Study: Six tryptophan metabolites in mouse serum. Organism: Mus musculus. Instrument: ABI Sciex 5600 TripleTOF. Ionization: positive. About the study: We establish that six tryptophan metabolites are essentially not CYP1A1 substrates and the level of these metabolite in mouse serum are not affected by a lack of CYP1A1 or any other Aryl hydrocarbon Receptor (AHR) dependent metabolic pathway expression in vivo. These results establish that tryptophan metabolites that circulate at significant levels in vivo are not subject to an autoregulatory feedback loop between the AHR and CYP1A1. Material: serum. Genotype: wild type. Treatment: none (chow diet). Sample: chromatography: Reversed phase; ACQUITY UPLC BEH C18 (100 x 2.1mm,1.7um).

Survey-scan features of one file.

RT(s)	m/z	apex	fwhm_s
588	562.7640	1.7e3	39
588	401.2124	1.2e3	13
588	381.5568	8.0e2	13
588	563.8290	6.7e2	13
588	605.2978	6.3e2	13
588	515.7379	6.3e2	34
588	595.3617	5.3e2	13
588	528.6602	5.1e2	13
588	523.2299	3.7e2	31
591	358.1090	1.3e3	13
591	552.2286	1.2e3	36
591	373.1860	1.2e3	18
591	800.8766	8.9e2	13
591	982.6016	8.8e2	13
591	513.2752	8.6e2	31
591	533.7433	7.1e2	21
591	335.2323	5.8e2	16
591	436.2513	4.4e2	21
591	654.2383	4.2e2	16
591	541.2358	3.3e2	23
591	122.0957	2.6e2	47
593	488.2997	2.2e3	16
593	467.3184	1.4e3	13
593	532.2941	1.3e3	21
593	567.1955	1.2e3	26
593	494.6976	1.1e3	26
593	495.2585	9.7e2	16
593	568.2048	9.7e2	18
593	789.8890	8.4e2	34
593	359.2562	7.7e2	16
593	439.1952	5.6e2	21
593	780.8770	5.4e2	21
593	462.8062	5.4e2	13
593	535.3026	5.3e2	16
593	526.2810	3.8e2	26
593	821.3667	3.8e2	21
596	372.2887	7.6e2	13
596	457.2041	6.9e2	23
596	495.2665	5.8e2	23
596	269.1711	4.4e2	10
596	191.1280	3.1e2	16
598	391.2076	1.6e3	13
598	455.3140	8.8e2	13
598	431.3142	7.3e2	10
598	541.2863	5.3e2	41
598	305.1197	2.9e2	34
598	504.7593	2.3e2	16
601	480.3304	1.2e3	13
601	485.2312	5.1e2	8
601	611.2274	3.9e2	23
601	315.1809	3.7e2	36
601	130.9660	3.4e2	28
601	308.1223	3.2e2	13
601	448.2506	2.5e2	13
601	432.2415	2.2e2	18
604	211.1322	1.2e3	8
604	393.2235	1.2e3	13
604	233.1144	1.2e3	8
604	355.1720	7.6e2	39
604	355.2079	7.6e2	10
604	428.2790	5.5e2	10
604	158.9608	4.6e2	54
604	429.2976	4.5e2	16
604	673.3553	4.2e2	13
604	309.1663	3.2e2	13
604	530.3132	3.1e2	13
604	369.3506	3.0e2	34
604	543.2991	2.8e2	18
606	486.2813	1.9e3	10
606	425.1704	4.1e2	10
606	381.1512	3.0e2	13
609	255.1585	9.8e2	16
609	445.2560	8.0e2	13
609	311.1464	7.1e2	16
609	269.1345	5.1e2	34
609	553.2793	5.0e2	21
609	549.1831	4.1e2	16
609	305.1168	1.8e2	10
611	593.3272	2.2e3	8
611	373.2733	1.7e3	10
611	383.2039	1.6e3	16
611	297.1302	1.0e3	10
611	341.1564	7.4e2	16
611	318.2268	2.5e2	13
611	806.5643	2.0e2	31
614	521.2714	9.3e2	26
614	339.1770	6.1e2	18
614	527.2991	5.0e2	18
614	151.0750	2.2e2	16
617	273.1698	1.6e3	16
617	395.1676	1.2e3	16
617	544.2684	7.9e2	21
617	427.2292	5.8e2	18
617	455.2220	5.6e2	21
619	527.2712	8.1e2	31
619	289.1794	8.1e2	10
619	343.1738	6.7e2	16
619	802.8832	2.6e2	16
619	288.6187	2.3e2	16
622	776.9300	2.1e3	10
